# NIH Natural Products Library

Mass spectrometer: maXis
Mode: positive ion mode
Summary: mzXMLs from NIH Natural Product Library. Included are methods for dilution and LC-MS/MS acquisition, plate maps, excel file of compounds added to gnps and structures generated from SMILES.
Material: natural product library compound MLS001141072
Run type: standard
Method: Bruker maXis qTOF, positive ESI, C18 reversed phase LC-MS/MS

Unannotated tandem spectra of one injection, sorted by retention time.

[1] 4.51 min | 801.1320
>33%: [401.2061]
8-33%: [112.0757 127.0861 169.0971 245.1149 273.1114 356.1860 384.1773 402.2084]
<8%: [141.1036 193.0499 274.1191 293.1446 300.1273 357.1850 359.1991 373.2108 385.1893 403.2114 447.1472]

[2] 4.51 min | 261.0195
>33%: [107.0437 111.0150 111.0900 121.9941 123.0074 135.0348 143.0349 145.0660 153.0699 154.0243 157.8718 161.0031 169.0437 171.0639 173.0509 175.0452 181.0598 186.0544 190.0625 191.8571 192.0777 193.0506 201.0493 205.0187 217.0161 223.0298 249.0451 249.9883]

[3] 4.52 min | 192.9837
>33%: [121.0284 149.0234]
8-33%: [103.0173 105.0351 107.0066 109.0249 119.0125 122.0317 124.0138 134.0317 135.0055 135.0476 137.0229 138.1693 147.0456 148.0198 161.0197 164.0352 165.0148 165.0564 169.0643]
<8%: [104.0258 132.0345 150.0280 151.0328 163.0419 166.1603 178.0308]

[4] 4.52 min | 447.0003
>33%: [193.0491 194.0490 296.1255]
8-33%: [130.0659 151.0304 163.0429 193.0222 197.0553 202.0260 210.0593 213.1020 214.0415 214.0706 221.0930 223.2319 227.9942 229.0773 265.0978 271.0656 316.0658 334.0532 336.1153 351.0933 356.1370 384.1713 403.1566 419.1282 439.1572]

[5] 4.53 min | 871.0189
>33%: [447.1517]
8-33%: [448.1537 449.1610]

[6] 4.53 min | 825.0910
>33%: [423.1887]
8-33%: [401.2052 424.1898]
<8%: [193.0479 402.2085 425.1948]

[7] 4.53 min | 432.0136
>33%: [115.1548 150.0302 164.9311 193.0479 194.0532 201.0420 289.0620 291.0993 388.0587]
8-33%: [127.0869 133.9948 139.9951 157.9893 164.0403 166.0555 174.9609 197.0581 217.0102 278.1089 281.0844 289.0891 296.1366 307.0948 310.0759 311.1668 330.7547 331.1312 375.1818]

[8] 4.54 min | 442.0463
>33%: [193.0465 238.0903]
8-33%: [163.0427 167.0466 178.0184 183.0446 194.0552 206.0899 211.0797 220.0762 224.1368 229.0811 237.0532 240.0966 243.0695 245.1209 246.1175 247.0953 273.1107 329.0628 331.1028 343.1320 351.1306 356.1816 397.1408 401.2022 439.1455 440.1483]

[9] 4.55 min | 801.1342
>33%: [401.2061]
8-33%: [127.0851 141.1035 245.1167 273.1108 356.1842 384.1782 402.2088]
<8%: [112.0752 129.1004 169.0957 170.1031 217.1205 274.1131 357.1839 373.2084 403.2097]

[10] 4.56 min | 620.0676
>33%: [229.0833 420.1794]
8-33%: [141.1020 155.9918 206.0745 215.0916 219.0822 220.0790 229.8733 238.0842 245.1153 247.0983 273.1087 304.1117 305.0704 350.8919 365.1453 383.1948 401.2077 402.2054 422.1744 423.1882 437.1289 441.6932 456.5016 457.1501 539.9489 595.2552]

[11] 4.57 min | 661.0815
>33%: [261.1112 423.1926]
8-33%: [111.8555 156.9554 181.2132 258.1764 262.1086 263.1184 264.1526 288.9268 324.9635 327.9627 364.9554 386.8718 412.9061 431.1326 432.1457 439.1539 447.1533 456.1107 474.9187 479.1397 495.2532 496.2680 521.7354 523.2458 552.8594 589.3315]

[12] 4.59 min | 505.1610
>33%: [165.9219 179.0867 235.1175 236.1777 246.9326 249.0388 271.1466 296.9147 322.8572 330.8489 336.1702 386.8679 394.8319 395.0613 397.3631 397.8989 414.1122 423.1712 429.2956 437.2457 446.1848 447.3122 448.1461 480.9232 494.5669 497.2928 501.4915 503.4188]

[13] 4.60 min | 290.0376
>33%: [99.0623 103.0517 114.1213 115.0550 123.0411 125.0622 133.0657 148.9973 160.0474 162.0681 164.0709 169.8883 173.0523 175.0742 177.0494 190.0577 191.0722 199.0722 201.0512 203.0675 203.0968 205.1128 231.0548 233.1270 234.0840 235.0839 255.0773 271.0746]

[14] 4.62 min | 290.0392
>33%: [105.0758 111.0464 115.0992 123.0470 130.0412 137.0624 140.0000 140.9152 142.0658 144.0512 153.1042 160.0497 160.1077 164.0732 167.0645 181.2183 189.0552 190.0649 192.1437 201.0541 203.0719 204.0746 209.9351 212.2485 231.0122 233.1236 253.1606]
8-33%: [275.2321]

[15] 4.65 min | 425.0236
>33%: [163.0346 193.0472]
8-33%: [109.0274 122.0347 135.0496 138.1340 149.0204 161.0306 194.0529 267.8526 281.1808 286.1453 296.1190 301.8940 319.0840 327.1408 423.2623]
<8%: [108.0218 119.0485 131.1028 140.9600 150.0262 155.0583 193.1049 195.0624 241.0533 295.9752 353.1956]

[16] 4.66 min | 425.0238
>33%: [193.0489]
8-33%: [109.0276 136.0160 150.0326 163.0371 194.0535 243.9112]
<8%: [108.0179 121.0266 122.0359 135.0452 137.0183 149.0241 149.9317 180.9105 190.9566 192.9365 193.0831 196.0564 220.9333 228.0153 231.0125 261.1173 267.1337 272.8864 341.3868 359.9348 366.8628]

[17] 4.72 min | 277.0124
>33%: [190.0591 203.0685]
8-33%: [115.0500 119.0855 121.0285 133.0264 133.0609 144.0536 147.0438 148.0801 150.0948 161.0560 165.0587 174.9891 175.0736 176.9249 177.0573 177.9801 182.9289 185.0528 186.8068 198.9314 200.1066 201.0841 202.9688 204.0715 204.0798 220.0965]

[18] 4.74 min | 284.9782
>33%: [226.0611]
8-33%: [113.0372 137.0042 142.0759 152.0604 153.0202 153.0688 154.0742 155.0788 165.0677 166.1448 168.0567 169.0603 180.0550 181.0629 182.1814 183.8994 184.0541 197.0593 198.0631 208.0458 209.0556 215.8914 224.8553 225.0508 227.0671 237.0583 239.0677]

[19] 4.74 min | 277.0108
>33%: [161.0573 176.0459 190.0618 203.0687]
8-33%: [100.8970 124.0536 131.0414 136.0530 141.0688 148.0415 157.0699 159.0943 175.0773 180.9216 185.0672 186.0677 188.0549 188.9813 189.0907 191.0646 192.0250 198.9315 201.0924 202.8045 203.1079 204.0679 204.9074 252.9548]

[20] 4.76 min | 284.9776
>33%: [153.0696 181.0622 197.0603 198.0662 226.0602]
8-33%: [142.0747 152.0634 155.0534 165.0676 165.0895 169.0619 170.0696 171.0424 180.0526 183.0414 183.0856 184.0546 199.0729 200.7971 209.0606 210.0666 225.0568 227.0613 239.0709]
<8%: [96.0506 114.8601 137.0322 176.8112]

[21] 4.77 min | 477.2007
>33%: [250.1764]
8-33%: [195.0792 249.8213 251.1772 329.0337]
<8%: [120.0889 239.0121 243.0600 247.0919 249.9219 250.2870 251.0402 252.8694 261.0173 304.3649 312.9843 322.3599 472.3019]

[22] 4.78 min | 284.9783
>33%: [141.0703 152.0586 154.0713 169.0638 181.0641 182.0727 197.0627 198.0658 209.0575 225.0546 226.0625 227.0627]
8-33%: [105.0678 134.9435 142.0741 151.0574 153.0703 156.0938 164.9644 170.0665 171.0682 183.0751 183.1717 194.7822 196.0760 210.0594 225.9433 239.0710]

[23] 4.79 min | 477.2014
>33%: [250.1764]
8-33%: [157.0527 159.0519 249.7870 251.1775 252.1834 315.9849]
<8%: [109.0505 129.9888 164.0710 175.2271 220.1146 222.8991 249.0577 250.2542 284.1596 356.1612 406.2272 475.2919]

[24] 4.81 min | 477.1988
>33%: [250.1772 251.1828]
8-33%: [99.0425 109.8939 124.0804 128.9496 139.0551 193.9921 253.1799 264.1008 265.0980 269.1903 333.1227 334.8687 361.1933]
<8%: [128.9719 150.1877 219.0852 244.7824 249.8813 250.8324 251.1351 254.0675 261.1945 276.8925 313.2031 336.1410]

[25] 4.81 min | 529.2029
>33%: [123.1149 140.1428 151.1185 181.0685 213.1602 235.0351 249.1833 255.0614 282.8793 300.9270 302.9710 311.9152 314.9314 331.9142 338.8394 342.2553 366.1503 405.9189 424.3243 482.3801 484.3951]
8-33%: [141.1447 304.1535 321.1001 326.9830 343.2719 346.8103 361.0231]

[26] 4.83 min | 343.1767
>33%: [240.2290]
8-33%: [97.0989 109.1023 153.0798 177.0864 183.0474 183.1757 183.9425 192.0029 228.9204 228.9476 229.0710 239.0274 241.2313 248.9003 282.9190]
<8%: [324.2494 341.0995]

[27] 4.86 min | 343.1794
>33%: [240.2298]
8-33%: [95.0583 187.0396 241.2419 242.2260 258.0002]
<8%: [141.9994 193.1243 201.0397 242.8273]

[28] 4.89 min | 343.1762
>33%: [140.9530 178.9959 179.0891 197.0160 232.1267 240.2262 241.2326]
8-33%: [139.0971 243.8270 264.1263 273.1689]

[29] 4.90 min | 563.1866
>33%: [107.9721 148.9897 187.7901 213.0145 231.9810 262.9016 288.9871 290.0606 314.8389 322.2060 323.8085 324.8766 329.0369 345.2065 348.9999 349.1337 361.8699 368.1478 406.3312 419.8540 436.5125 436.9659 557.4586 561.1725 561.3466]
8-33%: [227.0961 233.9556 557.6372]

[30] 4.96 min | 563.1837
>33%: [234.1294 277.8733 291.1364 328.1064 357.8755 386.7382 437.0620 538.7970 561.3591]
8-33%: [156.9527 166.9822 226.9493 231.1362 245.0842 258.9026 264.9453 272.0479 337.1083 353.0087 358.1505 371.1329 383.3093 388.3211 404.9606 473.9297 484.8282 500.3237 561.2767]

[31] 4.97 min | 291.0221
>33%: [203.0690]
8-33%: [133.0609 141.0714 175.0739 176.0489 190.0610 204.0727]
<8%: [101.0010 105.0656 115.0473 116.0586 117.0720 119.0855 121.0285 129.0735 142.0729 144.0558 147.0811 148.0493 151.0326 157.0699 160.0608 161.0569 162.0645 190.0279 191.0633 217.0950 235.0600]

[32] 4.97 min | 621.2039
>33%: [161.0282 205.1581 219.1261 224.9060 241.0997 309.9950 374.1951 405.6898 410.8333 421.1604 429.2867 433.2464 458.9625 485.9112 489.2073 505.7295 510.2872 522.9948 523.7233 536.0981 543.2788 557.3416 563.9960 570.6851 573.1555 613.1158 614.2991 619.3807]

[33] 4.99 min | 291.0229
>33%: [203.0702]
8-33%: [115.0587 129.0705 175.0739 190.0626 204.0719 235.0576]
<8%: [104.0624 119.0854 131.0491 137.0582 141.0697 143.0888 144.0558 147.0768 158.0769 160.0538 161.0605 162.0664 176.0473 177.0533 180.1724 185.0581 189.0563 191.0672 215.1008 217.0867 245.1198]

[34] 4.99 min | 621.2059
>33%: [107.9620 201.0964 218.9203 250.1772 251.1824 256.9211 271.9239 284.8780 304.8516 315.0445 324.6729 331.2038 351.0599 354.3604 372.2807 411.8148 417.9933 420.6873 435.0634 437.7494 466.0127 480.9538 482.0369 498.2919 511.0526 523.0182 556.1824 563.3920]

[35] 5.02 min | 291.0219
>33%: [203.0680]
8-33%: [101.9495 105.0678 107.0520 116.0612 123.0560 133.0640 137.0623 140.1039 141.0690 144.0548 145.0708 147.0795 148.0805 157.0152 159.0707 161.0536 174.0645 175.0822 181.9776 183.0989 204.0694 215.1058 217.0820 233.1137]
<8%: [116.1051 131.0826 163.9253]

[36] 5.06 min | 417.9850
>33%: [105.0725 132.0780 167.0462 197.0612 225.0558]
8-33%: [117.0547 120.0781 121.0792 125.0957 130.0638 130.1024 134.0964 139.0529 153.0722 157.0679 159.9720 165.0720 169.0529 180.9161 195.0428 197.0360 209.0541 223.0460 227.0628 239.0157 250.1837 270.0632 303.0128]

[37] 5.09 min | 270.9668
>33%: [105.0321 141.0688 153.0171 154.0177 197.0571]
8-33%: [109.0317 110.0545 115.0592 116.0648 128.0628 129.0682 137.0209 141.0358 144.0608 149.0847 165.0187 165.1433 168.0746 169.0678 198.0210 200.0449 210.8360 213.0525 215.0713 224.0446 225.0533 229.0520 242.0528]

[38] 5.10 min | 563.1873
>33%: [271.0285 271.0625 293.0404 294.0509 309.0074 321.1248 327.0188 329.0510 336.0423 345.0344 363.0603 367.1104 382.9706 430.2112 544.3049 560.3109]
8-33%: [97.0853 248.9790 272.0669 309.0498 349.0042 364.0318 407.1547 437.9823 442.9531 480.0940 561.2677 561.3679]

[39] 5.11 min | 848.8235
>33%: [242.1517 271.0590 293.0209 308.9966 345.0221 347.0471 579.0609 597.0687 598.0746 601.0767]
8-33%: [113.1155 193.0497 203.1930 272.0615 310.0188 327.0123 343.1280 446.1001 452.9828 537.4216 548.9114 580.0616 597.1161 605.0112 617.0065 636.0078 653.1097 671.0601]

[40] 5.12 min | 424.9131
>33%: [271.0570 363.0359]
8-33%: [141.9923 173.9461 225.0553 253.0118 255.1056 261.8927 272.0667 273.0620 291.2587 309.0122 309.0566 310.0075 313.0583 327.0157 327.2994 331.0261 342.9732 345.0304 346.0275 348.0378 356.9574 365.0310]
<8%: [186.0894 274.0479 283.3244 328.0199]

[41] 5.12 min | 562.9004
>33%: [271.0603 272.0670 293.0378 327.0107 328.0254 345.0276]
8-33%: [99.1117 149.1308 188.0685 201.9890 213.1222 239.2029 292.0473 306.0548 308.9831 310.0137 311.0051 317.9333 339.0808 346.0431 363.0287 373.1871 436.9705 444.2272 482.8100 508.9977 514.3417 547.0477]

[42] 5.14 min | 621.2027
>33%: [195.0849 291.1842 309.0253 327.0243 345.0241 346.0359 356.9803 400.8460 422.9804 443.0328 475.8037 476.1381 481.2548 487.4661 494.9518 555.1782 561.4423 578.1367 584.0717 593.9740 598.0751 618.1634 619.4041]
8-33%: [277.0447 310.0128 437.1747 488.3322 513.8819]

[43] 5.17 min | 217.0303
>33%: [116.0022 125.0467 138.0103 141.0123 141.0690 148.9925 152.0564 164.9849 179.0361 182.0193 182.9912]
8-33%: [104.9189 107.9827 146.1059 150.9696 151.0524 165.9937 182.2139]

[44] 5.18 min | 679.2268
>33%: [115.0051 191.0304 262.0889 300.8745 324.8694 351.0291 364.9697 369.3899 387.9324 396.8267 420.7557 428.8533 437.1909 438.8942 444.8141 461.7848 467.8738 489.9554 494.9198 529.2256 530.9303 551.1045 559.1185 565.1351 570.7939 619.0978 668.1384 677.4308]

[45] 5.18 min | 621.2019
>33%: [176.9856 264.9515 278.9224 282.3433 292.8979 296.1805 309.0037 313.1882 336.8704 358.3233 370.4120 373.8329 394.1549 437.2113 444.9736 453.7959 476.9974 480.0887 518.3935 535.1165 538.1214 551.0999 556.0637 565.1351 580.7370 584.1089 589.3252 619.4023]

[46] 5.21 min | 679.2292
>33%: [161.0506 235.1289 255.9227 259.1134 285.0181 322.7059 377.1957 398.9503 436.2168 437.1734 441.1190 455.8159 460.1477 476.1410 527.6193 538.3529 547.6891 551.2068 551.9220 553.7564 565.1204 601.8173 603.3319 621.2136 628.8017 631.9799 651.1413 655.3075]

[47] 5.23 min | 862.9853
>33%: [132.0804 239.0693 386.1373]
8-33%: [120.0790 240.0746 387.1395 432.1411 433.1464]
<8%: [105.0681 118.0767 121.0829 133.0838 161.0808 178.0840 329.1172 388.1372]

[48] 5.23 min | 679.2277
>33%: [105.0716 132.0776 133.0829 194.0129 202.0424 236.0149 239.0671 273.1586 386.1742 388.1323 389.2663 403.2480 409.1885 417.6666 454.1096 456.4793 471.1124 475.5031 476.1057 477.0799 479.2080 497.4511 513.2717 540.9702 545.3491 553.2089 661.4362 677.4306]

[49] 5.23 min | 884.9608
>33%: [454.1243]
8-33%: [307.0509 432.1352 455.1263]
<8%: [132.0810 239.0677 308.0527 377.1071 379.0227 385.0932 386.1254 386.1872 388.1480 454.7460 456.1282 471.0922 476.1087 506.1193 842.2402]

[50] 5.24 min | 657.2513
>33%: [103.0575 106.0675 117.0650 117.0903 118.0797 120.0822 130.0633 131.0412 132.0798 152.0615 159.0489 166.0958 183.0795 191.1432 239.0649 258.1597 267.0581 369.1029 386.1386 387.1413 415.1404 446.1288 454.1241 455.1212 456.1222 462.0755 490.1227 496.0450]

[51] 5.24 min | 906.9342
>33%: [184.0752 476.1084 477.1090]
8-33%: [132.0822 188.0137 210.0515 252.0517 253.0621 270.0164 298.9958 304.2672 319.0055 369.1068 386.1407 391.3582 398.3148 406.0855 454.1286 474.5227 478.1211 481.1139 488.1067 490.0434 490.0830 536.0467 609.0510 693.1969 751.6448]
